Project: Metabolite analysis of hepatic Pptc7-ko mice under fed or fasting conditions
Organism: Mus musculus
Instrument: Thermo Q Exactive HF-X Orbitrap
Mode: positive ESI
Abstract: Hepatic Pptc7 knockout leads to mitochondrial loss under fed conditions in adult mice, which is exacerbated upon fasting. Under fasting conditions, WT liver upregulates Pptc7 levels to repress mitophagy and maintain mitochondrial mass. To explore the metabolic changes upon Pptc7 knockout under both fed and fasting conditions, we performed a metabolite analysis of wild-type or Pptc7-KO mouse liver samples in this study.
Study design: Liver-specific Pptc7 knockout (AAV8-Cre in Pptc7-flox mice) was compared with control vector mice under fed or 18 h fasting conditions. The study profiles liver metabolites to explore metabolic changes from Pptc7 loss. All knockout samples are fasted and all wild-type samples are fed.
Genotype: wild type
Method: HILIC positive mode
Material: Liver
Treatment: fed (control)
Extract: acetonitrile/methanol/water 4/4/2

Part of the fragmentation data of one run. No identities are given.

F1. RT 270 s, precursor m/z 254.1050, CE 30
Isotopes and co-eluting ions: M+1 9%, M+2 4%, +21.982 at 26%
1. 174.1488:100
2. 254.1053:46

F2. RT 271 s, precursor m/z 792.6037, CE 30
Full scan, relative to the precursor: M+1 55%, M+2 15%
1. 74.0970:2
2. 130.1591:100

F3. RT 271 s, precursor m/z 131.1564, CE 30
1. 57.0705:100
2. 58.0739:100
3. 74.0969:85
4. 75.1003:91

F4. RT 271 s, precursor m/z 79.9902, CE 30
1. 53.0029:100
2. 53.0392:47
3. 53.9980:15

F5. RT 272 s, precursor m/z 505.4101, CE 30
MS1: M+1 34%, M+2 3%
1. 130.1591:100

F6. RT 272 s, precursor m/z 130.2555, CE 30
1. 57.0705:94
2. 74.0970:100

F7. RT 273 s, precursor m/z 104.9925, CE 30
1. 54.2921:92
2. 55.7322:91
3. 60.0967:96
4. 69.4828:100
5. 78.3743:83
6. 78.3874:98
7. 81.8663:94
8. 95.6982:89

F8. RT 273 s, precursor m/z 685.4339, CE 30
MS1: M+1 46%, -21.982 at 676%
1. 670.4135:1
2. 685.4353:100

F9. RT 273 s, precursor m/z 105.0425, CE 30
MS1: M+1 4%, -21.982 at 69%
1. 51.9078:83
2. 63.9249:92
3. 79.9424:100
4. 81.0257:97
5. 101.8706:82

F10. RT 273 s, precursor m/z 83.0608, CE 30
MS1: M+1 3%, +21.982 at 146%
1. 56.0501:4
2. 83.0608:100

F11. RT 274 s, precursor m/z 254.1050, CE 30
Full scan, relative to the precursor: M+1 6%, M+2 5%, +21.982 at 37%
1. 174.1487:100
2. 254.1053:49

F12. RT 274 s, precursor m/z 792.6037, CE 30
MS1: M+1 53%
1. 74.0970:2
2. 130.1591:100

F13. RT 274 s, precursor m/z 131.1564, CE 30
1. 57.0705:93
2. 58.0739:100
3. 74.0970:86
4. 75.1003:78

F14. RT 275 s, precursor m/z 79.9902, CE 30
1. 53.0028:100
2. 53.0392:31
3. 53.9981:18

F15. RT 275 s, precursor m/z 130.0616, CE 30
1. 57.0705:100
2. 74.0970:89

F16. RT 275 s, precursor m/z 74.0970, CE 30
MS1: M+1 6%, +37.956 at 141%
1. 53.0028:1
2. 56.0501:5
3. 57.0342:2
4. 57.0454:4
5. 57.0705:31
6. 58.0658:4
7. 59.0736:4
8. 74.0970:100

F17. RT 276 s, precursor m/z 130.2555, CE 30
1. 57.0705:94
2. 74.0969:100
3. 117.0316:3

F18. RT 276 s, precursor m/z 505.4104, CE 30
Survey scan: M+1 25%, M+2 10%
1. 130.1591:100

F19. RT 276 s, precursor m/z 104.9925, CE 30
1. 59.9429:79
2. 61.0848:100
3. 70.8979:87

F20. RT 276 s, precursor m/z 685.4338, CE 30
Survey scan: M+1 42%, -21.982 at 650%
1. 670.4113:1
2. 685.4348:100

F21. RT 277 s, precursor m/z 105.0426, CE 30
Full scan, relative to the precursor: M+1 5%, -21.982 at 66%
1. 57.9818:90
2. 61.9270:92
3. 80.0949:100

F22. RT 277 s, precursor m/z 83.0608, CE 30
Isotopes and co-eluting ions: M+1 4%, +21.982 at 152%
1. 56.0501:4
2. 83.0609:100

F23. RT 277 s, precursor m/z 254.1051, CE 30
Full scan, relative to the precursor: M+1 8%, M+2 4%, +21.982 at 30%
1. 174.1487:100
2. 254.1053:47

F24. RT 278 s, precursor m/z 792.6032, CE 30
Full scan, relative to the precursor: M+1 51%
1. 74.0970:2
2. 130.1591:100

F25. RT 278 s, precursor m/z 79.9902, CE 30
1. 53.0029:98
2. 53.0393:100
3. 56.0822:26

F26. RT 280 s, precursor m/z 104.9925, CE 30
1. 57.4814:90
2. 57.4897:100
3. 58.4953:82
4. 63.8286:80
5. 68.9945:74
6. 80.8378:86
7. 103.4622:85

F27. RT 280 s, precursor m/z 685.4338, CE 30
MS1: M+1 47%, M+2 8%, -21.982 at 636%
1. 670.4110:1
2. 685.4344:100

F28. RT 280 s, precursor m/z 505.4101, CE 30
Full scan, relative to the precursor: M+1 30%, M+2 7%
1. 130.1590:100

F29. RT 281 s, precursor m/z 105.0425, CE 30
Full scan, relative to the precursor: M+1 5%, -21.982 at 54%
1. 61.0848:92
2. 79.0545:95
3. 95.8724:100

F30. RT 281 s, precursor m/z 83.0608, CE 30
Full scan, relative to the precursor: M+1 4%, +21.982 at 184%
1. 56.0501:3
2. 83.0609:100
